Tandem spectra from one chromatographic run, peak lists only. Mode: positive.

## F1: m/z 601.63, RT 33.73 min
```text
1) (178.99, 100)
2) (465.25, 81)
3) (249.08, 54)
4) (533.08, 43)
5) (351.97, 27)
6) (194.83, 25)
7) (263.17, 25)
8) (569.57, 22)
9) (311.01, 18)
10) (584.43, 15)
11) (417.33, 14)
12) (354.16, 13)
13) (583.68, 12)
14) (557.40, 12)
```

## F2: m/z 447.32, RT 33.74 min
```text
1) (363.38, 100)
2) (378.97, 81)
3) (429.39, 33)
4) (288.99, 30)
5) (279.11, 30)
6) (307.10, 29)
7) (310.68, 20)
8) (140.91, 16)
9) (148.97, 14)
10) (416.53, 14)
11) (431.25, 12)
12) (415.31, 11)
13) (242.97, 8)
14) (275.14, 7)
```

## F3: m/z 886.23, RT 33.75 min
```text
1) (825.93, 100)
2) (867.94, 55)
3) (827.86, 34)
4) (811.68, 27)
5) (868.97, 25)
6) (629.50, 19)
7) (823.88, 18)
8) (850.23, 18)
9) (853.71, 16)
10) (783.59, 15)
11) (749.28, 15)
12) (769.57, 14)
13) (828.95, 13)
14) (767.77, 12)
```

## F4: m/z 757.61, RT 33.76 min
```text
1) (698.76, 100)
2) (697.79, 100)
3) (699.76, 91)
4) (725.79, 84)
5) (689.11, 79)
6) (621.00, 68)
7) (739.85, 64)
8) (501.62, 59)
9) (695.73, 53)
10) (714.40, 46)
11) (724.75, 43)
12) (483.48, 43)
13) (745.81, 35)
14) (683.80, 33)
```

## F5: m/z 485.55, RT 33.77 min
```text
1) (453.25, 100)
2) (329.23, 56)
3) (417.01, 30)
4) (330.24, 27)
5) (467.23, 27)
6) (357.31, 24)
7) (485.52, 20)
8) (385.25, 18)
9) (345.19, 17)
10) (342.94, 16)
11) (469.46, 15)
12) (475.98, 14)
13) (227.89, 13)
14) (209.07, 13)
```

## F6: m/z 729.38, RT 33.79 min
```text
1) (660.51, 100)
2) (661.28, 85)
3) (711.26, 52)
4) (696.83, 48)
5) (697.67, 42)
6) (668.53, 28)
7) (669.69, 26)
8) (570.57, 23)
9) (670.77, 22)
10) (377.28, 21)
11) (713.52, 20)
12) (677.86, 18)
13) (711.96, 18)
14) (671.81, 16)
```

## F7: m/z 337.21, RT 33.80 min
```text
1) (200.93, 100)
2) (305.08, 33)
3) (279.22, 23)
4) (319.37, 16)
5) (321.30, 13)
6) (249.01, 12)
7) (304.31, 12)
8) (277.14, 11)
9) (268.99, 10)
10) (275.24, 9)
11) (296.44, 9)
12) (322.27, 8)
13) (318.63, 5)
14) (140.08, 5)
```

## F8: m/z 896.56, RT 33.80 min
```text
1) (837.88, 100)
2) (878.03, 99)
3) (839.04, 43)
4) (836.13, 20)
5) (828.93, 20)
6) (878.97, 19)
7) (808.83, 19)
8) (828.13, 18)
9) (836.84, 16)
10) (851.92, 15)
11) (864.06, 14)
12) (760.27, 13)
13) (835.40, 12)
14) (722.04, 11)
```

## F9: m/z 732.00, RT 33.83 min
```text
1) (663.22, 100)
2) (699.78, 87)
3) (713.37, 74)
4) (713.99, 44)
5) (672.00, 39)
6) (595.15, 30)
7) (689.47, 28)
8) (509.65, 23)
9) (681.76, 22)
10) (661.17, 18)
11) (587.34, 17)
12) (283.30, 14)
13) (696.07, 13)
14) (629.95, 13)
```

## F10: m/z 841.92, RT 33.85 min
```text
1) (783.86, 100)
2) (781.87, 80)
3) (823.87, 64)
4) (783.14, 59)
5) (784.77, 42)
6) (780.07, 36)
7) (741.86, 31)
8) (753.84, 26)
9) (739.71, 20)
10) (601.48, 15)
11) (685.52, 14)
12) (822.89, 13)
13) (585.62, 13)
14) (810.02, 13)
```

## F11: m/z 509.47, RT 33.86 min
```text
1) (441.07, 100)
2) (373.05, 32)
3) (477.16, 23)
4) (441.71, 20)
5) (491.42, 20)
6) (499.76, 16)
7) (449.50, 16)
8) (509.41, 16)
9) (248.21, 12)
10) (490.53, 11)
11) (365.28, 9)
12) (409.45, 8)
13) (468.94, 8)
14) (358.28, 8)
```

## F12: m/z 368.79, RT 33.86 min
```text
1) (301.36, 100)
2) (337.19, 74)
3) (368.45, 63)
4) (324.43, 12)
5) (232.90, 8)
6) (336.07, 6)
7) (327.22, 5)
8) (197.06, 4)
9) (311.26, 4)
10) (322.56, 4)
11) (295.36, 3)
12) (308.36, 3)
13) (300.16, 3)
```

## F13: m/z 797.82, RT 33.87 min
```text
1) (739.77, 100)
2) (797.85, 58)
3) (779.77, 37)
4) (780.90, 27)
5) (744.20, 15)
6) (737.90, 15)
7) (541.51, 15)
8) (776.78, 14)
9) (709.72, 14)
10) (728.91, 13)
11) (660.74, 13)
12) (779.12, 11)
13) (569.51, 10)
14) (733.65, 10)
```

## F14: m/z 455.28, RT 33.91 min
```text
1) (329.33, 100)
2) (387.00, 57)
3) (315.07, 36)
4) (423.09, 31)
5) (267.17, 20)
6) (436.60, 20)
7) (397.41, 18)
8) (445.36, 16)
9) (395.29, 15)
10) (425.38, 11)
11) (282.15, 11)
12) (446.23, 11)
13) (349.43, 10)
14) (253.16, 10)
```

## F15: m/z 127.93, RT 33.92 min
```text
1) (97.82, 100)
2) (99.86, 20)
3) (113.87, 14)
4) (108.83, 5)
5) (127.98, 4)
6) (97.03, 4)
7) (109.98, 4)
```

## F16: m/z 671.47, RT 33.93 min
```text
1) (671.65, 100)
2) (602.89, 48)
3) (613.61, 37)
4) (535.08, 34)
5) (639.61, 27)
6) (657.41, 25)
7) (638.76, 18)
8) (603.54, 15)
9) (467.22, 15)
10) (660.19, 14)
11) (544.96, 10)
12) (424.69, 10)
13) (453.22, 8)
14) (579.68, 8)
```

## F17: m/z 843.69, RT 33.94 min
```text
1) (783.86, 100)
2) (782.71, 61)
3) (784.97, 56)
4) (825.83, 48)
5) (811.92, 40)
6) (824.83, 33)
7) (769.99, 31)
8) (727.96, 17)
9) (755.16, 17)
10) (761.88, 17)
11) (785.84, 15)
12) (768.78, 14)
13) (741.74, 12)
14) (834.05, 12)
```

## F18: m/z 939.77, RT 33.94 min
```text
1) (683.49, 100)
2) (659.46, 41)
3) (684.54, 22)
4) (521.50, 12)
5) (882.05, 9)
6) (879.89, 9)
7) (922.01, 7)
8) (660.64, 7)
9) (777.69, 5)
10) (497.51, 4)
11) (881.09, 4)
12) (878.02, 3)
```

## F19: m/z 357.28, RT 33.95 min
```text
1) (325.28, 100)
2) (269.11, 89)
3) (296.42, 68)
4) (339.13, 44)
5) (289.10, 43)
6) (268.37, 28)
7) (357.35, 22)
8) (283.25, 21)
9) (254.08, 21)
10) (144.85, 21)
11) (324.39, 17)
12) (295.50, 16)
13) (285.22, 16)
14) (294.15, 15)
```

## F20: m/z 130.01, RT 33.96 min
```text
1) (99.84, 100)
2) (130.00, 45)
3) (73.99, 41)
4) (101.90, 12)
5) (83.85, 7)
6) (56.93, 4)
7) (88.87, 4)
8) (117.64, 4)
```

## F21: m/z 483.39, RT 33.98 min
```text
1) (415.15, 100)
2) (329.21, 69)
3) (343.29, 57)
4) (465.43, 27)
5) (451.36, 23)
6) (473.72, 20)
7) (414.54, 17)
8) (483.52, 16)
9) (423.39, 16)
10) (411.26, 13)
11) (357.24, 12)
12) (474.37, 12)
13) (425.39, 9)
14) (181.07, 9)
```

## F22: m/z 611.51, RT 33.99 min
```text
1) (611.26, 100)
2) (592.72, 64)
3) (579.28, 48)
4) (602.42, 33)
5) (593.85, 25)
6) (354.65, 22)
7) (542.79, 21)
8) (566.55, 19)
9) (596.43, 17)
10) (353.53, 17)
11) (283.07, 15)
12) (379.25, 14)
13) (601.52, 13)
14) (510.70, 13)
```

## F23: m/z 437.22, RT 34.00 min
```text
1) (369.12, 100)
2) (437.31, 67)
3) (301.27, 36)
4) (405.43, 21)
5) (377.33, 13)
6) (349.42, 6)
7) (419.40, 5)
8) (384.00, 5)
9) (379.32, 4)
10) (297.39, 3)
11) (404.43, 3)
```

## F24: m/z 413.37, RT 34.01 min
```text
1) (301.11, 100)
2) (302.16, 19)
3) (381.37, 14)
4) (345.03, 13)
5) (329.24, 11)
6) (170.93, 9)
7) (188.94, 8)
8) (330.25, 6)
9) (311.24, 6)
10) (395.00, 5)
11) (345.77, 4)
12) (355.19, 4)
13) (380.14, 4)
14) (287.15, 3)
```

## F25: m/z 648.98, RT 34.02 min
```text
1) (512.95, 100)
2) (599.61, 70)
3) (584.56, 58)
4) (639.56, 50)
5) (640.39, 49)
6) (565.24, 37)
7) (341.30, 36)
8) (284.48, 33)
9) (620.66, 33)
10) (343.69, 30)
11) (581.06, 29)
12) (433.57, 27)
13) (617.02, 26)
14) (311.35, 26)
```

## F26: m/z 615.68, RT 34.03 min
```text
1) (531.51, 100)
2) (363.28, 58)
3) (178.94, 51)
4) (532.53, 37)
5) (279.01, 31)
6) (180.06, 23)
7) (547.07, 20)
8) (364.42, 20)
9) (194.85, 11)
10) (479.00, 9)
11) (583.76, 8)
12) (192.91, 7)
13) (343.17, 6)
14) (447.43, 6)
```

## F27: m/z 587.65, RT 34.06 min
```text
1) (569.42, 100)
2) (451.04, 98)
3) (529.87, 79)
4) (587.56, 75)
5) (555.29, 67)
6) (519.15, 56)
7) (574.07, 51)
8) (541.41, 45)
9) (320.49, 42)
10) (294.46, 40)
11) (457.39, 36)
12) (519.82, 35)
13) (336.64, 29)
14) (441.49, 29)
```

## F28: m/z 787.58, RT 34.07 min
```text
1) (727.95, 100)
2) (726.91, 63)
3) (768.77, 60)
4) (769.79, 57)
5) (755.82, 55)
6) (787.70, 45)
7) (729.95, 36)
8) (728.85, 31)
9) (712.75, 28)
10) (754.86, 23)
11) (531.77, 22)
12) (724.82, 20)
13) (641.02, 20)
14) (750.60, 19)
```

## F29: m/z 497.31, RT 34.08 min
```text
1) (429.11, 100)
2) (464.55, 60)
3) (393.37, 46)
4) (478.58, 46)
5) (465.54, 45)
6) (371.44, 33)
7) (479.46, 33)
8) (383.43, 33)
9) (423.39, 31)
10) (419.09, 30)
11) (409.59, 29)
12) (438.38, 28)
13) (329.13, 28)
14) (369.27, 25)
```

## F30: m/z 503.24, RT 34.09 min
```text
1) (471.37, 100)
2) (485.29, 48)
3) (247.29, 35)
4) (281.04, 27)
5) (435.18, 27)
6) (493.68, 24)
7) (248.23, 22)
8) (445.34, 14)
9) (459.24, 14)
10) (357.19, 13)
11) (470.29, 12)
12) (414.53, 12)
13) (455.06, 9)
14) (249.20, 8)
```

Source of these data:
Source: Actaea racemosa
MS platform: LTQ XL
Material: commercial supplement
Study: Analysis of botanicals and botanical supplements by LC-MS/MS-based molecular networking: approaches for annotating plant metabolites and authentication
MassIVE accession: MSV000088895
